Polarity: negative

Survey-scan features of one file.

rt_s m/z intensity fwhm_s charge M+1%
1022 325.176 1.9e1 3 - -
1022 132.868 1.2e1 6 - -
1022 132.924 7.5e0 10 - -
1022 568.949 5.1e0 6 - -
1022 406.270 2.9e1 7 - -
1022 102.930 1.5e1 6 - -
1023 925.214 3.0e1 3 - -
1023 184.863 2.7e1 12 - -
1023 118.900 1.9e1 8 - -
1023 197.855 1.7e1 7 - -
1023 541.423 1.6e1 3 - -
1023 859.582 1.6e1 4 - -
1023 202.861 1.6e1 3 - -
1023 759.621 8.1e0 3 - -
1024 132.897 1.2e1 4 - -
1024 178.843 8.1e0 3 - -
1024 197.825 7.6e0 5 - -
1024 691.530 4.4e1 11 - -
1024 763.563 3.5e1 3 - -
1024 764.579 2.4e1 15 - -
1024 709.553 2.1e1 6 - -
1024 1001.241 1.1e1 5 - -
1024 195.816 1.0e1 5 - -
1025 903.666 7.1e0 4 - -
1025 667.510 1.8e1 9 - -
1025 120.895 9.0e0 3 - -
1025 899.620 7.1e0 5 - -
1026 683.509 3.6e1 4 1 47
1026 653.470 2.0e1 4 - -
1026 216.857 1.2e1 6 - -
1026 201.856 3.7e1 5 - -
1026 135.897 3.2e1 7 - -
1026 406.264 3.1e1 9 - -
1026 807.632 1.1e1 3 - -
1027 693.529 1.8e1 5 - -
1027 793.582 7.1e0 6 - -
1027 807.616 1.6e1 8 - -
1027 705.531 7.1e0 3 - -
1028 220.823 2.4e1 8 - -
1028 236.818 2.3e1 4 - -
